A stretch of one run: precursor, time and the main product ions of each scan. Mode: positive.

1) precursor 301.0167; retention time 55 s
mz,intensity
301.0132,25
273.0687,5
243.0795,4
230.8953,3
223.0528,16
222.0623,20
221.0922,5
221.0595,100
209.1169,4
206.1372,4
204.0331,5
202.1045,3
187.0836,3
187.0077,3
186.0894,16
185.0767,10
159.0799,4
157.0805,4
156.9931,3
151.0348,3
130.9386,4
121.0581,3

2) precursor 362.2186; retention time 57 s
mz,intensity
347.0992,3
322.1490,4
302.0699,4
288.1349,4
282.9544,4
262.0975,3
257.0321,3
243.1048,6
229.1192,10
228.1195,100
228.0809,6
209.0716,6
188.9635,4
172.0767,4
165.0768,8
163.0744,18
157.0799,26
155.0959,5
148.0728,7
142.9373,4
137.0561,4
105.0308,5

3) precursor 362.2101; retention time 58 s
mz,intensity
316.0688,3
303.1103,5
289.0332,3
272.9995,4
228.9823,5
228.1201,100
227.1272,3
224.0269,8
198.0500,3
196.9682,4
195.0531,7
179.0475,6
179.0327,4
164.0735,13
163.0749,38
158.0824,10
157.0828,22
154.9285,4
136.0707,4
134.9720,4
105.0669,4
95.0445,4

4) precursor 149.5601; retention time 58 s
mz,intensity
146.0285,13
140.0375,13
134.0016,19
111.0393,15
106.0336,16
105.0294,100

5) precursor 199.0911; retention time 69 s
mz,intensity
199.0940,100
181.1639,11
181.0894,6
179.0083,10
174.9703,7
165.0785,9
158.9603,15
151.9558,8
147.0002,10
138.9417,5
128.9466,6
126.9709,6
123.0413,7
112.0807,9
111.0392,10
95.0471,7

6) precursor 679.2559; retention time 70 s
mz,intensity
542.0204,3
540.1039,3
524.0785,4
511.9872,3
504.1321,3
489.4901,3
480.9737,3
439.8532,3
389.0182,3
366.1398,39
366.0464,3
365.3597,3
365.1374,100
365.0676,3
363.1294,3
353.0605,3
339.0971,3
338.1134,15
337.1060,67
271.0331,3
261.1028,3
210.8963,5

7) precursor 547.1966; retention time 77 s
mz,intensity
545.1487,2
365.1367,3
338.1097,15
337.1042,100
233.0781,16

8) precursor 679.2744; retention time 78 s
mz,intensity
660.3646,3
640.1830,3
630.8325,4
592.1552,2
566.1103,2
563.9484,3
551.0294,5
519.9359,2
499.6771,4
492.0706,2
462.0591,4
432.4055,3
422.8534,2
413.0799,3
388.9613,4
367.1266,3
366.1390,21
365.1378,100
360.8371,2
338.1018,16
337.1025,43
309.0433,3

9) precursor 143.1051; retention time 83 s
mz,intensity
143.1038,100
130.9640,4
126.0969,8
125.0927,62
108.0889,4
107.0843,30
102.9432,4
97.0981,12
85.0610,20
84.9550,6
81.0669,4

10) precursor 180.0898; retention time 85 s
mz,intensity
180.0897,39
173.0464,5
171.0853,100
164.0712,5
160.0331,9
157.9702,7
151.0389,5
143.1161,9
134.9451,4
125.0918,15
105.0320,6

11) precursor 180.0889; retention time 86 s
mz,intensity
180.0887,42
173.0467,4
171.0867,100
161.0884,10
160.9967,4
159.0636,8
157.9603,4
151.0664,7
150.0680,6
146.0553,7
144.0623,7
143.1006,9
135.0779,7
125.0962,13
123.0375,5
113.0936,8
112.0240,9
105.0260,8

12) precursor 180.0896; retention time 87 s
mz,intensity
180.0892,49
175.0245,3
171.0825,100
169.0512,5
162.0824,15
161.1124,3
161.0565,4
151.0736,5
148.9881,4
125.0828,4
123.0403,3
111.8794,3
109.0995,5
107.0820,4

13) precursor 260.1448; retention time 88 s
mz,intensity
260.1486,4
243.0253,7
231.0808,4
217.0653,4
216.0041,4
205.0774,5
200.9740,6
199.0623,13
198.1114,4
191.1213,4
188.0864,12
181.0923,4
180.0891,100
171.0869,33
158.9722,4
144.0600,6
143.1018,10
143.0834,6
141.0478,5
125.9595,4
125.0906,8
125.0700,4

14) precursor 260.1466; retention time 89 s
mz,intensity
251.1511,6
243.0250,10
232.0610,8
231.0932,6
227.0786,5
217.0689,8
215.0376,5
199.0604,6
183.0950,6
180.0896,100
174.9834,5
173.0861,6
171.0854,48
170.9835,7
162.0764,8
143.1061,30
142.9416,6
125.0951,17
124.0906,10
107.0844,7
91.0484,5
86.0885,6

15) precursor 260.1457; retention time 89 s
mz,intensity
250.0814,4
243.0794,4
243.0320,6
242.0208,3
235.1135,4
233.1393,4
217.0773,14
215.0144,3
201.1046,4
199.0623,6
181.0912,6
180.0905,100
179.0817,4
171.0849,31
162.0826,11
157.9980,3
144.1059,6
143.0994,12
126.0978,4
125.0924,9
105.0303,4
83.0467,4

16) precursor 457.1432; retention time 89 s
mz,intensity
457.1452,32
440.1152,8
383.1123,9
365.1274,9
319.0266,7
317.0605,7
316.0449,18
315.0456,100
307.0169,8
298.0413,12
297.0413,34
296.9810,7
295.0413,11
279.0273,8
257.9880,8
247.0251,10
245.0709,8
217.0795,19
199.0675,8
183.0997,13
181.0497,7
165.0452,11

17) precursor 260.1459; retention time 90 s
mz,intensity
233.0635,3
231.0800,3
227.1723,3
223.1430,4
219.0239,2
217.0705,8
216.9951,3
213.9567,2
200.9802,3
199.0652,4
181.0931,10
180.0901,100
171.0843,62
169.0457,3
162.0839,6
161.0513,3
155.0905,3
143.1048,20
125.9599,3
125.0935,8
123.0815,3
86.0930,2

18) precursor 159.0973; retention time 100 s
mz,intensity
149.0582,6
143.1352,4
141.0891,100
128.9514,5
99.0756,4
97.0609,30
93.0170,5
90.9403,7

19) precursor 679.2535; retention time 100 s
mz,intensity
597.3548,6
548.0016,5
522.0719,6
497.0329,8
487.9353,4
466.9699,5
413.9541,5
367.1435,7
366.1401,44
365.1359,100
355.1060,5
349.1634,5
338.1064,14
337.1464,8
337.1033,58
334.9952,5
251.0931,6
237.1078,5
235.0549,6
211.1388,6
208.0335,6
183.0994,6

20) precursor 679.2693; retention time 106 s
mz,intensity
601.5129,3
584.2163,2
503.4864,4
457.0186,3
453.0014,3
368.1521,3
366.1412,21
365.4513,3
365.1357,100
364.1206,2
363.7216,3
342.9390,3
339.0986,3
338.1052,16
337.1061,43
336.0679,3
334.9790,2
309.0190,3
303.0508,3
262.8883,2
261.1134,4
183.0985,2

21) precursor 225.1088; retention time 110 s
mz,intensity
225.1087,100
209.0823,8
208.1721,7
207.0958,11
189.1252,8
168.9255,7
159.9689,7
159.0276,7
154.9381,5
141.9553,9

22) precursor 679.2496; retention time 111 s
mz,intensity
677.1913,5
583.0060,3
580.1147,3
558.9937,3
556.0538,3
525.4703,3
523.2375,3
480.9093,3
479.0711,3
467.0000,3
465.1321,3
455.1542,3
368.1606,6
367.1413,3
366.1399,23
365.3638,4
365.1358,100
360.0677,3
338.1234,3
338.0927,6
337.1046,37
271.1080,3

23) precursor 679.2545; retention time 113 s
mz,intensity
626.8419,4
622.0246,3
604.9586,4
600.9965,4
584.6645,3
519.0526,4
505.9967,4
494.9221,3
472.0489,5
457.0811,4
454.9397,4
451.0284,4
409.0954,3
367.1454,8
366.1378,24
365.1368,100
339.1094,9
338.1048,24
337.1037,60
311.0157,5
283.1487,3
195.0524,5

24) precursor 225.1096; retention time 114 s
mz,intensity
225.1107,100
207.0974,5
206.0753,5
183.0680,4
179.0598,4
163.0770,5
137.0927,4
132.9606,5
114.0706,7
109.0610,4
93.0668,5

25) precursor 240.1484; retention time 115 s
mz,intensity
232.0907,8
225.0734,10
217.0895,11
209.0688,7
205.0778,6
195.1649,14
184.0477,8
181.0500,10
179.1255,6
177.1093,18
163.0724,100
162.0679,6
161.0040,12
155.0647,14
149.0775,9
149.0543,8
136.1086,10
134.0872,8
133.0865,21
111.1157,7
89.0563,42
87.0417,10

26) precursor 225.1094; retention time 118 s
mz,intensity
225.1090,100
223.0712,5
209.1497,6
209.0728,3
207.1117,5
206.1208,3
204.0108,3
187.0312,3
179.1508,4
179.1031,5
171.0165,3
169.0842,4
167.0695,5
166.1348,6
166.0566,4
165.0908,4
153.9550,3
147.0766,5
115.0371,4
109.0896,4
106.0341,4

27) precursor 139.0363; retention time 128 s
mz,intensity
139.0383,100
126.0276,6
121.0584,7
121.0262,9
111.0392,5
111.0139,7
97.9846,6
84.9912,6

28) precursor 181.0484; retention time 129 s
mz,intensity
181.0447,100
165.0890,30
159.9662,10
159.0609,10
157.9706,5
153.0516,6
139.9530,5
139.0741,8
139.0449,6
137.0922,5
125.0557,36
119.0852,5
99.0462,13
97.9647,6
85.0242,7

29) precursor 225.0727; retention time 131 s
mz,intensity
225.0721,100
213.0566,10
209.1584,5
208.1407,10
208.1021,8
207.0615,9
191.0711,5
188.1100,9
184.0681,8
177.0582,6
174.0219,9
168.0617,6
167.0724,8
165.0802,7
161.1331,7
153.0914,6
151.0697,6
149.0512,7
139.0442,6
115.0405,10
109.0985,6
84.0405,6

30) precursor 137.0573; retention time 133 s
mz,intensity
137.0583,100
122.0317,17

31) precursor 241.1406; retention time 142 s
mz,intensity
241.1386,100
225.1450,7
224.1414,5
223.1432,5
223.1009,6
217.0638,4
212.0842,4
207.1394,6
202.0222,4
197.1226,7
194.0501,4
189.0447,4
177.0459,4
167.0313,5
149.1283,4
139.0733,5
127.0554,4
126.0531,15
115.0745,4
111.0607,5
93.0653,4
82.0381,4

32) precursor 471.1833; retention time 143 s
mz,intensity
471.1842,100
469.2296,3
469.1971,4
303.0849,5
283.1536,17
283.1133,3
261.1092,4
251.1274,20
243.0899,5
241.1326,3
238.1372,3
234.0849,4
209.1196,2
209.0843,7
182.0336,3
181.0475,9
177.0461,4
171.0301,3
163.0384,3
155.0667,4
139.0353,4
123.0459,3

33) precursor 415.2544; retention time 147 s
mz,intensity
415.2570,69
413.3263,5
413.2113,6
413.1364,6
371.2239,10
336.1347,5
333.1264,4
327.2016,10
283.1710,4
283.0881,4
265.1708,6
231.0611,4
221.1442,5
177.1111,58
162.0596,4
161.1008,4
157.1373,5
149.0563,4
134.0901,7
133.0831,94
89.0556,100
87.0429,5

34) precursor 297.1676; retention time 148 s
mz,intensity
297.1693,100
295.1924,9
295.1446,12
285.0783,3
279.0849,4
269.0922,4
252.1442,4
251.1507,5
239.1669,6
237.0638,3
231.0433,3
211.0845,4
209.1268,3
209.0818,3
205.0766,4
204.1346,3
202.1053,3
193.0952,3
181.1115,3
149.0890,3
109.0951,4
95.0474,4

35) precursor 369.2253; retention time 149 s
mz,intensity
369.2275,100
367.2074,35
367.1704,15
367.1399,10
351.2223,11
351.1816,8
349.1405,10
307.0929,9
291.0692,6
290.0103,6
277.0784,5
262.1737,5
251.0907,6
248.1264,5
243.1163,5
237.0989,5
236.0820,6
209.0340,6
195.0735,6
181.0166,7
161.0571,5
105.0669,6

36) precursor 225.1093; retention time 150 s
mz,intensity
225.1080,100
223.1331,3
209.0798,3
207.1366,11
207.0621,3
204.0896,3
191.1095,3
190.1148,3
183.0184,4
179.1424,5
167.1027,2
165.1268,3
161.1320,4
151.0320,3
149.0895,3
148.0931,3
143.1024,3
140.0662,3
128.0565,3
125.0596,3
124.0817,2
123.0728,2

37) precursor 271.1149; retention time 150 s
mz,intensity
269.2375,39
261.1250,29
230.2146,30
211.0700,70
206.0723,27
199.0636,29
177.0856,33
173.0931,31
172.1225,29
166.0694,27
166.0435,26
165.0662,30
163.1087,30
160.0464,34
159.0666,29
156.0069,100
149.0644,28
143.1015,26
139.0813,33
135.0793,50
124.0401,34
109.0607,26

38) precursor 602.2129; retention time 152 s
mz,intensity
602.2109,20
521.6931,4
521.1906,4
461.1713,3
431.1618,2
428.1674,5
423.1996,2
405.1924,5
365.1307,4
301.1590,2
268.1234,2
267.1231,40
251.1283,9
250.1155,9
249.1119,100
237.1122,2
219.0983,3
201.0932,2

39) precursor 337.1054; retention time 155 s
mz,intensity
337.1053,100
335.1510,3
319.2078,2
314.0996,2
305.1306,2
305.0945,10
281.1084,1
275.0921,1
271.0500,1
251.1198,1
250.1152,2
249.1139,5
239.0724,2
230.0695,1
217.0593,1
206.0919,2
169.0460,3
167.0670,2
150.0621,2
149.0678,2
133.0276,1
87.0501,2

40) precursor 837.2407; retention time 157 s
mz,intensity
575.2126,2
288.0186,4
287.0182,35
286.0259,13
285.0208,100
267.1209,4
250.1167,2
249.1122,12
156.0096,18

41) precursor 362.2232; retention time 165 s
mz,intensity
331.1326,14
279.1239,12
276.1034,10
235.0700,11
234.1794,9
178.1091,13
177.1106,41
168.1088,14
167.0695,11
164.0771,21
163.0741,33
155.0996,20
146.0900,32
134.0877,8
133.0833,100
131.0682,10
124.0778,59
111.0727,11
109.0582,12
102.0643,14
89.0551,60
80.0534,25

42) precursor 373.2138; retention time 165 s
mz,intensity
373.2134,13
371.2292,11
371.1640,10
363.1575,10
281.1263,10
257.1200,12
254.1436,15
232.1290,12
221.1415,15
209.0805,11
193.0921,17
188.1033,53
185.1224,12
177.1125,48
166.0871,36
165.0880,16
149.0554,18
144.0740,66
133.0830,40
125.1004,10
122.0597,12
89.0557,100

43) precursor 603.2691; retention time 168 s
mz,intensity
433.1715,3
417.1697,4
416.1678,20
415.1642,100
263.0808,11
245.0692,10
227.0578,7

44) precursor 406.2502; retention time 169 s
mz,intensity
391.2274,8
389.2005,9
345.1186,7
309.1897,9
272.1579,11
268.0901,8
221.1386,17
199.1247,37
193.0859,7
177.1125,60
169.0481,10
168.0737,7
167.0910,7
156.1041,9
155.0980,23
146.0899,9
133.0829,84
124.0791,13
102.0646,8
89.0550,100
87.0394,9
80.0487,14

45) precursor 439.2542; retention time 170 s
mz,intensity
439.2593,45
437.2518,57
437.2146,32
437.1729,11
436.7700,9
265.1606,10
254.1411,15
243.1540,9
232.1285,24
221.1461,19
210.1150,51
199.1293,10
188.1015,76
178.1141,12
177.1110,71
175.0927,19
166.0895,54
155.1017,16
144.0760,97
133.0828,97
102.0642,9
89.0552,100

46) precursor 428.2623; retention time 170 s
mz,intensity
426.2608,14
426.2309,8
421.7568,6
408.2015,7
391.2122,6
265.1390,12
241.1086,9
221.1390,28
199.1254,8
186.0889,7
177.1108,64
157.0832,7
155.0963,37
146.0906,16
143.1048,7
135.0409,9
133.0836,100
131.0670,9
124.0777,23
111.0685,9
102.0633,11
89.0561,88

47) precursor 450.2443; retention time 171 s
mz,intensity
450.2437,100
448.2395,4
447.7337,8
447.2363,10
446.3676,2
439.2556,3
435.2638,3
315.0826,2
298.1761,2
287.1362,2
265.1443,3
233.0681,2
232.1255,2
221.1445,2
210.1133,2
188.1008,2
177.1077,2
166.0876,6
145.0831,2
144.0749,4
133.0842,7
89.0568,5

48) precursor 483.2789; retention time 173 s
mz,intensity
481.2513,36
480.2499,18
311.1265,9
283.1510,15
261.1283,7
254.1441,15
251.1638,7
232.1300,34
221.1371,14
210.1176,34
199.1248,11
188.1026,78
177.1122,34
175.0916,12
166.0878,72
144.0759,73
134.0909,10
133.0835,100
124.0785,11
117.0881,7
102.0638,9
89.0550,78

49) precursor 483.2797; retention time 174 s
mz,intensity
481.2478,62
334.1022,9
283.1528,17
265.1617,7
254.1435,19
243.1502,25
233.1311,7
232.1321,18
221.1399,29
219.1284,12
210.1138,21
199.1230,10
188.1019,62
186.1166,8
178.1149,18
177.1112,40
166.0886,69
155.0979,14
144.0748,46
133.0832,100
91.0713,7
89.0552,75

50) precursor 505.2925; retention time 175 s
mz,intensity
505.2886,23
502.2354,16
313.0625,42
296.0573,12
295.1485,21
295.0468,53
293.1362,15
267.0575,19
265.1635,20
254.1429,22
253.1373,12
234.0797,12
233.0786,40
232.1290,26
221.1375,19
210.1156,19
188.1036,81
177.1105,70
166.0889,85
144.0732,48
133.0843,100
89.0560,68

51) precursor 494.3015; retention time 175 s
mz,intensity
491.7659,11
313.0958,14
303.0276,22
301.0948,36
285.0730,13
283.1525,30
281.1360,24
267.0553,18
233.0775,28
221.1374,19
199.1234,45
185.0773,19
177.1105,79
155.0954,29
151.0377,37
146.0953,14
133.0829,100
124.0774,26
111.0704,12
102.0646,26
89.0563,58
80.0495,15

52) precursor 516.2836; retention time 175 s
mz,intensity
516.2838,100
513.7736,7
513.2769,9
513.2312,2
505.7936,2
505.2946,4
309.1616,2
309.1353,3
308.1529,2
307.1501,8
307.1083,3
305.1326,2
254.1434,2
233.0774,6
232.1316,2
210.1145,2
188.1047,3
177.1111,2
166.0864,2
144.0732,4
133.0883,6
89.0560,4

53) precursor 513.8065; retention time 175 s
mz,intensity
512.2554,19
511.2368,13
505.7909,21
505.2832,36
324.0205,14
307.1521,32
307.1189,13
305.1317,22
303.1207,16
301.9915,14
300.9928,18
283.0232,13
233.0771,33
232.1299,15
221.1347,12
210.1162,34
188.0997,23
177.1108,40
166.0879,24
144.0758,33
133.0836,100
89.0558,41

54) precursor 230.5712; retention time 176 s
mz,intensity
225.0648,17
216.0277,3
215.0232,32
212.1003,6
207.0541,15
199.0103,3
198.0121,3
197.0117,30
182.0391,2
181.0379,16
180.0050,3
179.0000,31
164.0270,3
163.0264,22
161.9912,2
160.9898,12
150.0604,24
149.0568,23
145.0143,7
106.0333,6
105.0298,100
89.0546,3

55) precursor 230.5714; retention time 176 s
mz,intensity
225.0637,11
216.0237,4
215.0219,42
212.0980,4
208.0566,3
207.0524,18
198.0162,7
197.0117,40
184.0040,4
181.0375,11
179.9999,4
179.0010,39
163.0275,18
161.9906,3
160.9883,18
150.0604,31
149.0583,28
145.0152,10
121.0991,4
119.0015,3
106.0342,13
105.0301,100

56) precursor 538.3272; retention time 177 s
mz,intensity
536.2885,7
535.8168,6
535.7827,8
535.2905,14
527.3163,5
265.1630,8
243.1539,5
239.1439,6
221.1373,25
199.1256,15
177.1110,50
175.0955,6
155.0996,29
146.0921,11
134.0874,5
133.0846,100
124.0780,19
111.0696,11
102.0662,13
89.0552,45
87.0408,18
80.0493,9

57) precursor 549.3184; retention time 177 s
mz,intensity
549.3182,4
547.2883,3
339.1085,2
338.1090,20
337.1956,4
337.1609,7
337.1054,100
276.1550,4
254.1399,3
234.0820,3
233.0782,10
232.1290,3
221.1395,4
210.1169,5
188.1012,6
177.1101,10
166.0867,7
155.0965,2
144.0762,4
133.0836,10
124.0776,2
89.0562,11

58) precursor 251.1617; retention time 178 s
mz,intensity
251.1614,100
241.1241,3
235.1306,5
233.1513,6
233.1139,2
221.0825,3
211.0992,2
210.9966,3
198.1135,3
197.0060,2
193.1201,3
178.9866,2
178.0743,3
175.1379,3
171.1275,4
170.0449,3
169.0838,2
160.9874,3
149.0929,2
145.0971,2
121.0994,3
101.0911,2

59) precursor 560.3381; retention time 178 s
mz,intensity
557.8289,19
557.2974,21
549.8237,12
549.3216,15
351.2173,21
351.1795,33
349.1976,14
349.1633,14
265.1652,11
243.1510,16
221.1391,45
199.1247,52
177.1110,75
155.0984,37
146.0910,13
134.0881,11
133.0820,100
124.0788,28
117.0890,12
102.0629,16
89.0557,65
80.0497,10

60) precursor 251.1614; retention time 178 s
mz,intensity
251.1607,100
247.0826,11
233.1502,5
220.0655,5
217.1572,6
212.0685,4
204.1717,5
197.0127,4
185.0644,7
184.0920,11
183.1243,5
180.0532,5
173.1442,5
172.0799,6
171.0508,7
167.1046,5
161.9435,6
124.1215,6
123.0762,5
113.0984,5
107.0809,10
105.0227,5

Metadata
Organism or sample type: Homo sapiens
Instrument: maXis
Clinical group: healthy
Material: skin
Project: DrugMetabolism
Accession: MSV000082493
